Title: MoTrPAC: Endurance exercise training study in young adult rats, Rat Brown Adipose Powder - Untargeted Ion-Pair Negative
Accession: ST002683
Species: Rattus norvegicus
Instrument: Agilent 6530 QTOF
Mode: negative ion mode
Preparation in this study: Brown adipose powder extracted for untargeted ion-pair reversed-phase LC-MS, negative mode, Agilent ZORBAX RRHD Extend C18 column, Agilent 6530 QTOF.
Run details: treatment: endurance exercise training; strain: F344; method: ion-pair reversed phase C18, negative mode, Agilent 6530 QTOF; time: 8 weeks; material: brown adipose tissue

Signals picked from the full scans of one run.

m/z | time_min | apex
496.322 | 16.48 | 2.2e3
746.497 | 16.48 | 2.1e3
861.503 | 16.50 | 8.5e3
580.341 | 16.50 | 5.5e3
357.280 | 16.52 | 6.7e3
352.249 | 16.52 | 2.8e3
466.329 | 16.52 | 2.5e3
401.899 | 16.53 | 1.1e4
351.252 | 16.53 | 8.5e3
1166.697 | 16.53 | 8.3e3
354.227 | 16.53 | 6.7e3
417.323 | 16.53 | 4.3e3
126.989 | 16.53 | 2.1e3
911.765 | 16.55 | 1.1e4
996.742 | 16.55 | 1.1e4
316.921 | 16.55 | 5.9e3
231.944 | 16.55 | 5.8e3
494.299 | 16.55 | 4.6e3
868.064 | 16.55 | 3.5e3
410.162 | 16.55 | 3.1e3
1122.996 | 16.55 | 2.5e3
1038.019 | 16.57 | 3.1e3
495.301 | 16.57 | 2.6e3
936.519 | 16.58 | 4.4e3
772.514 | 16.58 | 4.2e3
763.542 | 16.58 | 3.6e3
494.329 | 16.58 | 3.2e3
748.487 | 16.58 | 3.1e3
493.331 | 16.58 | 2.4e3
478.330 | 16.58 | 2.2e3
848.565 | 16.60 | 5.2e3
877.556 | 16.60 | 3.9e3
651.079 | 16.60 | 2.7e3
493.326 | 16.60 | 2.5e3
716.460 | 16.60 | 2.3e3
569.397 | 16.60 | 2.2e3
571.373 | 16.62 | 1.1e4
568.398 | 16.62 | 4.4e3
1106.473 | 16.62 | 2.5e3
826.306 | 16.62 | 2.1e3
459.332 | 16.63 | 5.5e3
396.147 | 16.63 | 4.0e3
470.331 | 16.65 | 2.2e3
572.314 | 16.67 | 3.3e3
407.295 | 16.68 | 2.5e3
818.522 | 16.70 | 2.3e3
884.611 | 16.75 | 2.3e3
544.281 | 16.77 | 5.0e3
844.574 | 16.77 | 2.3e3
415.324 | 16.78 | 4.0e3
848.555 | 16.82 | 4.2e3
891.268 | 16.83 | 1.1e4
1061.224 | 16.83 | 6.0e3
1146.201 | 16.83 | 5.3e3
590.393 | 16.83 | 2.3e3
976.246 | 16.85 | 7.8e3
633.362 | 16.85 | 5.4e3
368.242 | 16.85 | 4.1e3
580.382 | 16.85 | 3.8e3
365.267 | 16.85 | 3.4e3
443.338 | 16.87 | 2.9e3
369.301 | 16.88 | 3.4e3
763.582 | 16.92 | 7.8e3
610.409 | 16.92 | 7.6e3
747.329 | 16.92 | 3.8e3
868.315 | 16.92 | 2.2e3
534.358 | 16.92 | 2.2e3
662.352 | 16.93 | 6.7e3
832.308 | 16.93 | 3.5e3
698.362 | 16.93 | 3.2e3
917.285 | 16.93 | 2.8e3
1002.263 | 16.93 | 2.4e3
729.640 | 16.95 | 4.9e3
484.277 | 16.95 | 4.1e3
847.566 | 16.97 | 3.9e3
639.398 | 17.02 | 2.8e3
680.462 | 17.02 | 2.0e3
359.296 | 17.03 | 8.9e3
465.176 | 17.05 | 1.0e4
463.290 | 17.05 | 7.3e3
453.220 | 17.05 | 7.0e3
895.771 | 17.05 | 6.8e3
674.495 | 17.05 | 6.5e3
923.506 | 17.05 | 6.2e3
613.560 | 17.05 | 5.8e3
328.198 | 17.05 | 5.2e3
532.248 | 17.05 | 4.2e3
983.816 | 17.05 | 3.6e3
753.524 | 17.05 | 3.3e3
529.273 | 17.05 | 3.2e3
1013.861 | 17.05 | 2.2e3
535.223 | 17.07 | 3.3e3
977.775 | 17.07 | 2.0e3
1029.874 | 17.08 | 4.2e3
626.548 | 17.08 | 2.3e3
793.572 | 17.08 | 2.3e3
846.558 | 17.10 | 5.4e3
462.201 | 17.10 | 2.8e3
953.041 | 17.12 | 2.6e3
593.551 | 17.13 | 1.1e4
615.534 | 17.13 | 9.6e3
572.312 | 17.13 | 3.8e3
494.328 | 17.13 | 2.5e3
619.567 | 17.17 | 1.1e4
641.550 | 17.17 | 9.2e3
1011.856 | 17.17 | 5.0e3
476.261 | 17.17 | 4.9e3
605.406 | 17.17 | 4.9e3
491.192 | 17.17 | 3.8e3
313.170 | 17.17 | 2.6e3
1037.879 | 17.17 | 2.4e3
668.403 | 17.18 | 7.1e3
473.286 | 17.18 | 3.5e3
479.236 | 17.18 | 2.3e3
833.528 | 17.18 | 2.1e3
383.317 | 17.20 | 2.8e3
1055.891 | 17.20 | 2.3e3
788.546 | 17.22 | 2.2e3
954.654 | 17.23 | 3.3e3
958.632 | 17.25 | 3.5e3
409.311 | 17.27 | 7.7e3
945.489 | 17.27 | 5.9e3
780.547 | 17.27 | 3.9e3
141.017 | 17.27 | 3.4e3
1030.468 | 17.27 | 2.9e3
781.564 | 17.27 | 2.2e3
446.331 | 17.28 | 1.0e4
492.344 | 17.28 | 2.7e3
373.311 | 17.30 | 7.3e3
670.629 | 17.30 | 3.6e3
590.444 | 17.30 | 2.9e3
703.597 | 17.30 | 2.5e3
702.596 | 17.30 | 2.2e3
621.401 | 17.32 | 9.6e3
706.378 | 17.32 | 3.6e3
742.650 | 17.32 | 3.3e3
477.307 | 17.35 | 4.1e3
747.568 | 17.35 | 2.1e3
801.612 | 17.36 | 4.1e3
774.530 | 17.36 | 3.5e3
401.328 | 17.36 | 2.3e3
705.574 | 17.38 | 3.7e3
557.324 | 17.38 | 2.9e3
859.549 | 17.40 | 6.1e3
280.159 | 17.40 | 4.2e3
379.283 | 17.41 | 3.0e3
877.573 | 17.41 | 2.2e3
879.573 | 17.43 | 7.2e3
856.571 | 17.43 | 4.5e3
886.594 | 17.43 | 2.6e3
862.571 | 17.45 | 3.1e3
402.298 | 17.45 | 3.0e3
701.594 | 17.46 | 3.0e3
872.568 | 17.48 | 2.4e3
